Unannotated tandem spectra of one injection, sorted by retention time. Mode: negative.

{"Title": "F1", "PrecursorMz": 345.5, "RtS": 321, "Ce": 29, "x": [313.3, 314.3, 331.4, 332.4], "intensity": [100, 23, 32, 7]}

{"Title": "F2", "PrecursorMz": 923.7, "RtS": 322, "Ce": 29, "x": [468.2, 469.4, 483.3, 484.3, 526.3, 541.2, 597.3, 613.3, 614.3, 615.3, 891.5, 893.0, 893.6, 894.6], "intensity": [14, 5, 27, 7, 3, 42, 8, 7, 16, 6, 18, 9, 100, 61]}

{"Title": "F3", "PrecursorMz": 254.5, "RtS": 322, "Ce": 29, "x": [232.8, 233.6, 234.4, 235.4, 254.4], "intensity": [1, 4, 16, 2, 100]}

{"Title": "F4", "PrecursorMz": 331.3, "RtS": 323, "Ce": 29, "x": [313.2, 314.2, 331.2], "intensity": [100, 24, 27]}

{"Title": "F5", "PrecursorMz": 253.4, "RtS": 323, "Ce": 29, "x": [209.4, 226.4, 233.4, 234.4, 235.9, 253.6], "intensity": [2, 3, 15, 65, 2, 100]}

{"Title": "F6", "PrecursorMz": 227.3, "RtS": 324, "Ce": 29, "x": [208.1, 209.1, 227.1], "intensity": [1, 3, 100]}

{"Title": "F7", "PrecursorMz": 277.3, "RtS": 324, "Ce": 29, "x": [179.1, 233.2, 234.3, 257.3, 259.1, 260.2, 275.2], "intensity": [6, 100, 18, 3, 28, 6, 31]}

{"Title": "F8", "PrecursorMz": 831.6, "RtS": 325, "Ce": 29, "x": [240.9, 255.2, 277.2, 297.0, 391.2, 413.3, 553.3, 554.3, 571.3, 575.3, 699.7, 700.7, 741.7, 742.8], "intensity": [14, 42, 15, 11, 51, 10, 100, 21, 16, 20, 63, 21, 51, 16]}

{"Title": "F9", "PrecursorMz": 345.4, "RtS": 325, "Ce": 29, "x": [313.3, 314.3, 331.2, 332.4], "intensity": [100, 21, 30, 7]}

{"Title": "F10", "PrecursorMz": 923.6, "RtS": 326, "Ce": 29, "x": [468.3, 469.3, 483.2, 484.4, 526.2, 541.3, 597.4, 598.4, 613.4, 614.4, 615.4, 891.6, 893.7, 894.7], "intensity": [13, 5, 26, 7, 4, 42, 7, 3, 8, 15, 6, 19, 100, 58]}

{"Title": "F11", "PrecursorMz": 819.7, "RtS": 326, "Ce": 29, "x": [537.3, 538.4, 563.4, 564.5], "intensity": [100, 23, 78, 19]}

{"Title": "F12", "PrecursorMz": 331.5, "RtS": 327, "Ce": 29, "x": [313.2, 314.3, 331.2], "intensity": [100, 24, 27]}

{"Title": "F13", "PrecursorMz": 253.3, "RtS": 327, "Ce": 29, "x": [160.9, 208.9, 234.5, 235.2, 236.3, 253.2], "intensity": [3, 5, 6, 100, 19, 27]}

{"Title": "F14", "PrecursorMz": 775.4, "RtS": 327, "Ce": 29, "x": [277.2, 278.0, 279.1, 513.2, 515.2, 641.7, 642.7, 643.7], "intensity": [100, 3, 96, 8, 8, 36, 18, 6]}

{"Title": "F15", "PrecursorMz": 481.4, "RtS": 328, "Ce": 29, "x": [245.1, 409.3, 410.3], "intensity": [9, 100, 13]}

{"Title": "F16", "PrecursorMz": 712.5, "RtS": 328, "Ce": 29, "x": [271.2, 532.5, 533.6, 550.5, 551.6], "intensity": [10, 100, 17, 49, 9]}

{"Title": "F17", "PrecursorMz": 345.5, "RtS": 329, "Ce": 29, "x": [313.4, 314.3, 331.3, 332.4], "intensity": [100, 20, 30, 7]}

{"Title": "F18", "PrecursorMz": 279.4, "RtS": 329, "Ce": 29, "x": [259.3, 261.3, 262.3, 276.1, 279.5], "intensity": [6, 100, 15, 3, 4]}

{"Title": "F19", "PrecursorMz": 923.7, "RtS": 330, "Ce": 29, "x": [468.3, 469.4, 483.3, 484.3, 526.2, 541.3, 597.3, 613.4, 614.3, 615.3, 891.5, 893.7, 894.6], "intensity": [13, 5, 26, 7, 5, 49, 7, 10, 14, 6, 22, 100, 60]}

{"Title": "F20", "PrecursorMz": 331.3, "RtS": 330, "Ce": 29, "x": [313.4, 314.4, 331.4], "intensity": [100, 22, 26]}

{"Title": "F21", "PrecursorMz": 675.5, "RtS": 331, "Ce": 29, "x": [234.9, 287.1, 305.0, 397.1, 415.2], "intensity": [5, 5, 6, 100, 31]}

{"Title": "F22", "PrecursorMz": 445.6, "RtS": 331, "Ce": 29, "x": [191.0, 295.3, 313.3, 314.3, 331.3, 332.2, 415.4, 416.5, 427.4, 428.3], "intensity": [13, 6, 100, 21, 20, 5, 39, 13, 16, 5]}

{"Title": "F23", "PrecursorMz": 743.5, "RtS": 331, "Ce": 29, "x": [255.1, 256.2, 277.2, 278.3, 413.1, 414.2, 465.3, 483.3, 487.3, 488.3, 505.3, 506.3, 741.8, 743.7], "intensity": [100, 14, 86, 13, 49, 7, 6, 4, 27, 5, 21, 4, 11, 5]}

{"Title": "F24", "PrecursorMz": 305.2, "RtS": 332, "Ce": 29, "x": [287.2], "intensity": [100]}

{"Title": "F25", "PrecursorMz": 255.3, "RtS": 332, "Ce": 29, "x": [237.2, 238.3, 255.2], "intensity": [9, 2, 100]}

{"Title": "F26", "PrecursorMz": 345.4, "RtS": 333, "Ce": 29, "x": [313.3, 314.3, 331.3, 332.4], "intensity": [100, 25, 31, 8]}

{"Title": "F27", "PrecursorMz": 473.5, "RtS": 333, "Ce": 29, "x": [205.1, 206.2, 267.1, 268.0, 416.3, 443.4, 444.5, 457.4, 458.4, 459.5, 473.4], "intensity": [13, 3, 3, 1, 1, 2, 1, 11, 15, 4, 100]}

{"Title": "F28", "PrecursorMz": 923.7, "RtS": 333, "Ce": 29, "x": [468.4, 469.4, 483.3, 484.4, 526.2, 541.2, 597.4, 598.3, 613.4, 614.4, 615.4, 891.6, 893.7, 894.7], "intensity": [13, 4, 24, 8, 4, 52, 6, 3, 8, 15, 7, 21, 100, 60]}

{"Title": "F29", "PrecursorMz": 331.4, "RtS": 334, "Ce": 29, "x": [313.3, 314.3, 331.2], "intensity": [100, 22, 25]}

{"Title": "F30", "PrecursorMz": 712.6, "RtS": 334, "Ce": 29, "x": [271.2, 532.6, 533.5, 550.5, 551.6], "intensity": [9, 100, 24, 46, 14]}

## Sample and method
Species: Nicotiana tabacum
Sample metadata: method: LC-MS negative ion mode, Thermo LTQ; material: leaf; strain: White Burley
Dataset: M-CMV infected Nicotiana tabacum
